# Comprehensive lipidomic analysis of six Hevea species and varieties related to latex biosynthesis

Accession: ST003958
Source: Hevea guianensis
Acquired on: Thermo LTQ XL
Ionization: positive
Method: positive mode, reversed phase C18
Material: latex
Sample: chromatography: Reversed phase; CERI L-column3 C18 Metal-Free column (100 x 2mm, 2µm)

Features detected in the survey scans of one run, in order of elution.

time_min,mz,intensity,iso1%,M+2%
3.94,221.1,3.8e3,-,-
3.94,503.1,3.3e3,-,-
3.96,1303.2,2.2e3,-,-
4.10,503.2,2.8e3,-,-
4.10,503.1,2.4e3,-,-
4.14,341.1,3.4e3,-,-
4.15,221.1,4.3e3,-,-
4.19,359.0,4.1e3,-,-
4.27,219.2,2.4e3,-,-
4.27,223.0,2.1e3,-,-
4.29,299.1,5.3e3,-,-
4.43,359.0,3.7e3,-,-
4.44,429.1,3.6e3,-,-
4.45,341.1,3.1e3,-,-
4.50,223.0,2.2e3,-,-
4.51,281.1,4.2e3,-,-
4.57,299.1,5.5e3,-,-
4.62,221.1,4.3e3,-,-
4.62,359.0,3.5e3,-,-
4.64,299.1,6.0e3,-,-
4.65,503.1,3.0e3,-,-
4.71,503.1,3.7e3,-,-
4.71,1163.6,2.2e3,-,-
4.82,299.1,4.3e3,-,-
4.83,221.1,4.2e3,-,-
4.83,341.1,3.6e3,-,-
4.83,503.1,2.9e3,-,-
4.88,299.1,3.7e3,-,-
4.96,223.1,2.0e3,-,-
5.10,503.1,3.0e3,-,-
5.12,223.1,2.5e3,-,-
5.14,1146.6,3.2e3,-,-
5.23,1163.6,2.3e3,-,-
5.24,359.0,3.3e3,-,-
5.24,341.1,3.1e3,-,-
5.39,341.1,3.8e3,-,-
5.46,503.1,2.8e3,-,-
5.52,429.1,4.3e3,-,-
5.54,281.1,3.1e3,-,-
5.55,341.1,4.2e3,-,-
5.55,503.1,4.0e3,-,-
5.62,341.1,3.7e3,-,-
5.64,415.0,6.4e3,-,-
5.74,221.1,4.7e3,-,-
5.75,203.3,1.5e3,-,-
5.78,281.1,3.8e3,-,-
5.80,341.1,3.6e3,-,-
5.81,1303.2,2.1e3,-,-
5.83,221.1,4.3e3,-,-
5.83,209.1,1.6e3,-,-
5.88,281.1,1.9e3,-,-
6.01,429.1,3.9e3,-,-
6.07,341.1,3.2e3,-,-
6.22,429.1,4.6e3,-,-
6.22,209.1,1.6e3,-,-
6.23,359.0,3.6e3,-,-
6.28,503.1,4.6e3,-,-
6.30,221.1,3.7e3,-,-
6.33,341.1,3.3e3,-,-
6.39,209.5,1.2e3,-,-
6.42,1146.6,3.4e3,-,-
6.44,223.1,2.8e3,-,-
6.49,341.1,3.6e3,-,-
6.50,355.1,6.9e3,-,-
6.51,503.1,5.0e3,-,-
6.51,504.1,2.7e3,-,-
6.56,359.0,3.4e3,-,-
6.64,299.1,5.1e3,-,-
6.64,429.1,4.5e3,-,-
6.64,221.1,4.4e3,-,-
6.67,415.0,6.4e3,-,-
6.69,223.0,2.3e3,-,-
6.71,415.2,1.9e3,-,-
6.72,595.1,2.2e3,-,-
6.82,359.0,3.8e3,-,-
6.87,341.1,4.4e3,-,-
6.93,219.2,2.4e3,-,-
6.95,519.1,3.1e3,-,-
6.95,504.1,2.4e3,-,-
6.97,583.2,4.2e3,-,-
7.00,223.1,2.5e3,-,-
7.01,281.0,5.6e3,-,-
7.14,341.1,3.7e3,-,-
7.15,519.1,2.8e3,-,-
7.15,203.2,2.3e3,-,-
7.17,219.1,2.1e3,-,-
7.18,299.1,5.0e3,-,-
7.20,429.1,4.4e3,-,-
7.22,341.1,4.2e3,-,-
7.28,223.1,2.8e3,-,-
7.30,519.2,2.4e3,-,-
7.35,203.2,2.1e3,-,-
7.39,341.1,4.0e3,-,-
7.46,299.1,5.3e3,-,-
7.46,281.0,3.9e3,-,-
7.47,341.1,4.7e3,-,-
7.47,504.1,2.7e3,-,-
7.51,225.0,1.7e3,-,-
7.68,503.1,6.7e3,-,-
7.71,519.2,3.3e3,-,-
7.72,790.4,3.0e3,-,-
7.72,209.1,1.9e3,-,-
7.73,429.1,4.3e3,-,-
7.74,341.1,3.1e3,-,-
7.81,487.3,3.1e3,-,-
7.85,519.1,3.7e3,-,-
7.86,359.0,4.1e3,-,-
7.88,341.1,4.2e3,-,-
7.90,504.1,2.5e3,-,-
7.90,762.4,1.9e3,-,-
7.93,219.1,1.8e3,-,-
7.96,281.1,2.5e3,-,-
8.01,791.4,2.0e3,-,-
8.02,219.2,2.5e3,-,-
8.03,583.2,4.6e3,-,-
8.04,497.2,2.0e3,-,-
8.08,341.1,3.5e3,-,-
8.09,359.0,3.2e3,-,-
8.10,504.2,3.7e3,-,-
8.13,203.2,1.6e3,-,-
8.15,745.3,2.5e3,-,-
8.16,281.1,4.1e3,-,-
8.17,341.1,4.6e3,-,-
8.22,341.1,4.4e3,-,-
8.24,1106.7,4.0e3,-,-
8.25,497.2,2.0e3,-,-
8.29,415.1,4.1e3,-,-
8.30,299.1,5.7e3,-,-
8.37,791.4,3.3e3,-,-
8.37,223.1,3.2e3,-,-
8.38,221.1,5.8e3,-,-
8.38,225.0,2.6e3,-,-
8.39,497.2,3.3e3,-,-
8.39,209.1,1.4e3,-,-
8.42,341.1,3.9e3,-,-
8.42,1306.2,2.1e3,-,-
8.44,519.2,2.5e3,-,-
8.50,762.3,3.1e3,-,-
8.51,341.1,4.9e3,-,-
8.54,415.0,6.1e3,-,-
8.54,639.2,2.6e3,-,-
8.60,225.0,3.5e3,-,-
8.60,519.2,2.7e3,-,-
8.61,341.1,3.7e3,-,-
8.72,223.1,3.4e3,-,-
8.74,528.4,4.2e3,-,-
8.74,359.0,3.9e3,-,-
8.74,219.2,2.0e3,-,-
8.75,341.1,4.8e3,-,-
8.75,281.1,2.9e3,-,-
8.79,621.2,3.0e3,-,-
8.81,595.2,6.9e3,-,-
8.81,596.2,5.5e3,-,-
8.83,519.2,1.8e3,-,-
8.85,1031.5,2.5e3,-,-
8.87,331.2,2.5e3,-,-
8.90,341.1,4.1e3,-,-
8.93,503.1,6.6e3,-,-
8.95,791.4,5.2e3,-,-
8.95,767.3,3.1e3,-,-
8.96,341.1,4.9e3,-,-
8.96,429.1,4.4e3,-,-
8.99,762.3,5.9e3,-,-
8.99,359.0,3.7e3,-,-
9.00,281.1,2.2e3,-,-
9.08,1163.6,1.8e3,-,-
9.16,346.3,6.4e3,-,-
9.16,571.4,6.2e3,-,-
9.16,557.3,4.7e3,-,-
9.16,717.3,3.6e3,-,-
9.20,649.3,6.9e3,-,-
9.20,258.1,4.5e3,-,-
9.20,550.4,4.0e3,-,-
9.20,671.3,3.8e3,-,-
9.21,504.1,2.8e3,-,-
9.26,299.1,5.1e3,-,-
9.32,746.4,2.4e3,-,-
9.35,791.4,3.6e3,-,-
9.35,209.0,2.1e3,-,-
9.37,225.2,2.3e3,-,-
9.38,1011.4,4.1e3,-,-
9.40,331.2,2.5e3,-,-
9.45,639.2,4.9e3,-,-
9.45,621.2,4.2e3,-,-
9.47,503.1,6.1e3,-,-
9.48,1032.5,2.5e3,-,-
9.51,519.2,3.0e3,-,-
9.51,311.1,1.4e3,-,-
9.52,1031.5,4.8e3,-,-
9.60,331.2,3.8e3,-,-
9.60,547.4,2.9e3,-,-
9.66,341.1,5.1e3,-,-
9.70,519.2,2.7e3,-,-
9.73,533.4,2.9e3,-,-
9.74,415.1,2.9e3,-,-
9.74,225.0,2.6e3,-,-
9.76,440.4,6.8e3,-,-
9.76,299.1,4.2e3,-,-
9.76,339.3,4.1e3,-,-
9.79,265.3,5.7e3,-,-
9.82,223.1,6.1e3,-,-
9.82,790.4,5.4e3,-,-
9.82,300.3,4.6e3,-,-
9.82,596.2,3.6e3,-,-
9.82,762.3,2.8e3,-,-
9.90,597.3,2.5e3,-,-
9.90,504.2,2.4e3,-,-
9.94,1039.5,5.3e3,-,-
9.97,993.4,5.0e3,-,-
9.97,311.3,3.0e3,-,-
10.00,331.2,3.9e3,-,-
10.00,281.1,3.4e3,-,-
10.01,1129.9,6.4e3,-,-
10.01,487.3,5.8e3,-,-
10.04,745.3,5.2e3,-,-
10.04,219.2,2.2e3,-,-
10.10,594.6,4.1e3,-,-
10.10,1146.6,2.8e3,-,-
10.11,1012.5,6.4e3,-,-
10.11,503.1,6.4e3,-,-
10.11,1015.4,3.1e3,66,-
10.13,415.1,3.5e3,-,-
10.13,1296.6,3.4e3,98,-
10.15,497.2,4.3e3,-,-
10.15,359.0,3.6e3,-,-
10.15,994.4,2.6e3,-,-
10.15,349.2,2.5e3,-,-
10.15,281.1,2.4e3,-,-
10.19,1039.5,4.6e3,-,-
10.19,401.1,2.3e3,-,-
10.24,1279.6,2.4e3,-,-
10.31,411.2,4.2e3,-,-
10.31,341.1,3.1e3,-,-
10.37,596.2,3.7e3,-,-
10.50,401.1,1.8e3,-,-
10.54,371.1,3.0e3,-,-
10.54,209.1,2.5e3,-,-
10.63,503.1,5.9e3,-,-
10.63,341.1,4.3e3,-,-
10.73,621.2,3.5e3,-,-
10.73,762.3,2.8e3,-,-
10.75,341.1,5.5e3,-,-
10.75,579.2,2.9e3,-,-
10.79,519.2,2.5e3,-,-
10.80,1286.6,4.9e3,87,-
10.80,1038.5,2.5e3,-,-
10.82,583.2,2.3e3,-,-
10.90,621.2,3.3e3,-,-
10.93,1129.9,5.6e3,-,-
10.94,256.3,5.0e3,-,-
10.94,225.0,3.1e3,-,-
10.96,576.6,1.9e3,-,-
10.96,231.1,1.5e3,-,-
10.98,223.1,5.9e3,-,-
10.98,1012.5,2.1e3,-,-
11.01,574.6,4.2e3,-,-
11.01,596.2,2.8e3,-,-
11.01,209.1,2.4e3,-,-
11.03,702.5,5.3e3,-,-
11.04,675.4,3.4e3,-,-
11.05,281.1,3.2e3,-,-
11.07,299.1,5.8e3,-,-
11.07,331.2,2.9e3,-,-
11.08,532.3,4.6e3,-,-
11.09,415.1,2.1e3,-,-
11.17,532.4,3.9e3,-,-
11.17,731.2,2.9e3,-,-
11.21,341.1,6.1e3,-,-
11.21,762.3,2.6e3,-,-
11.23,453.3,6.8e3,-,-
11.23,621.2,2.2e3,-,-
11.23,791.2,1.9e3,-,-
11.26,531.3,4.2e3,-,-
11.26,341.1,4.0e3,-,-
11.27,283.2,1.9e3,-,-
11.28,745.3,3.2e3,-,-
11.28,596.2,2.5e3,-,-
11.29,762.3,3.0e3,-,-
11.33,209.1,2.4e3,-,-
11.36,519.2,3.0e3,-,-
11.36,331.2,2.9e3,-,-
11.39,281.1,3.4e3,-,-
11.40,223.1,6.9e3,-,-
11.40,371.1,4.9e3,-,-
11.41,221.1,3.6e3,-,-
11.41,331.2,2.5e3,-,-
11.41,249.1,2.4e3,-,-
11.44,341.1,6.3e3,-,-
11.45,376.3,2.6e3,-,-
11.51,523.3,6.5e3,-,-
11.51,265.3,5.0e3,-,-
11.51,356.1,2.5e3,-,-
11.56,371.1,5.9e3,-,-
11.56,519.2,3.1e3,-,-
11.58,579.2,2.4e3,-,-
11.58,203.1,1.9e3,-,-
11.61,221.1,3.8e3,-,-
11.62,401.1,2.2e3,-,-
11.63,519.2,3.5e3,-,-
11.63,331.2,2.2e3,-,-
11.65,415.1,4.1e3,-,-
11.66,283.3,3.2e3,-,-
11.66,219.2,2.6e3,-,-
11.67,762.3,3.0e3,-,-
11.68,310.3,3.0e3,-,-
11.69,1038.5,3.3e3,-,-
11.70,401.1,3.7e3,-,-
11.75,415.1,4.5e3,-,-
11.75,737.2,3.2e3,-,-
11.75,219.2,3.0e3,-,-
11.75,501.4,1.8e3,-,-
11.77,323.3,3.3e3,-,-
11.84,745.3,4.1e3,-,-
11.87,429.1,5.8e3,-,-
11.87,311.3,3.9e3,-,-
11.89,249.1,2.5e3,-,-
11.90,762.3,4.2e3,-,-
11.93,209.1,2.7e3,-,-
11.93,225.1,2.4e3,-,-
11.94,497.2,5.5e3,-,-
11.95,357.0,2.2e3,-,-
11.98,341.1,6.2e3,-,-
11.99,1146.6,2.7e3,-,-
12.00,427.1,1.7e3,-,-
12.02,281.1,4.1e3,-,-
12.03,554.6,4.2e3,-,-
12.03,687.2,3.5e3,-,-
12.04,331.2,3.8e3,-,-
12.06,299.1,6.4e3,-,-
12.12,371.1,6.6e3,-,-
12.13,1146.6,2.5e3,-,-
12.15,341.1,6.3e3,-,-
12.15,401.1,3.4e3,-,-
12.15,219.2,3.4e3,-,-
12.21,1011.0,3.2e3,-,-
12.22,579.2,2.0e3,-,-
12.26,714.2,2.1e3,-,-
12.29,283.3,3.0e3,-,-
12.29,1260.6,2.2e3,-,-
12.30,341.1,5.3e3,-,-
12.34,737.2,3.4e3,-,-
12.36,429.1,6.3e3,-,-
12.38,485.4,4.5e3,-,-
12.40,580.6,4.2e3,-,-
12.40,281.1,4.1e3,-,-
12.40,356.1,3.0e3,-,-
12.43,519.1,2.7e3,-,-
12.43,225.1,2.5e3,-,-
12.44,359.0,4.6e3,-,-
12.44,487.3,2.6e3,-,-
12.45,445.4,2.4e3,-,-
12.45,519.2,2.3e3,-,-
12.49,281.1,2.2e3,-,-
12.50,639.2,3.1e3,-,-
12.53,1134.5,2.6e3,-,-
12.54,1135.0,3.5e3,-,-
12.54,203.1,2.2e3,-,-
12.57,1146.6,2.7e3,-,-
12.60,483.3,2.1e3,-,-
12.65,223.1,6.4e3,-,-
12.65,281.0,3.9e3,-,-
12.68,341.1,6.8e3,-,-
12.69,1129.9,6.4e3,-,-
12.72,297.1,4.5e3,-,-
12.72,331.2,3.3e3,-,-
12.72,487.3,2.2e3,-,-
12.79,349.2,2.2e3,-,-
12.80,1259.6,5.5e3,-,-
12.80,534.6,4.0e3,-,-
12.81,429.1,5.5e3,-,-
12.81,310.3,3.6e3,-,-
12.81,519.2,2.8e3,-,-
12.85,503.1,5.0e3,-,-
12.85,687.2,3.7e3,-,-
12.88,219.2,2.7e3,-,-
12.97,737.2,4.3e3,-,-
13.03,639.2,2.2e3,-,-
13.06,532.4,4.2e3,-,-
13.06,582.6,3.5e3,-,-
13.09,534.6,3.2e3,-,-
13.15,751.6,5.5e3,-,-
13.15,762.3,3.3e3,-,-
13.20,865.2,4.4e3,77,-
13.23,281.1,4.3e3,-,-
13.23,359.0,4.3e3,-,-
13.24,693.4,6.0e3,-,-
13.24,716.5,5.1e3,-,-
13.24,483.4,3.2e3,-,-
13.24,688.5,3.1e3,-,-
13.24,519.2,2.3e3,-,-
13.26,497.2,4.6e3,-,-
13.26,560.6,3.3e3,-,-
13.27,360.3,5.8e3,-,-
13.27,744.4,3.5e3,-,-
13.31,359.0,6.1e3,-,-
13.33,209.1,5.1e3,-,-
13.33,221.1,3.7e3,-,-
13.34,356.0,3.0e3,-,-
13.35,360.3,4.1e3,-,-
13.35,225.0,2.9e3,-,-
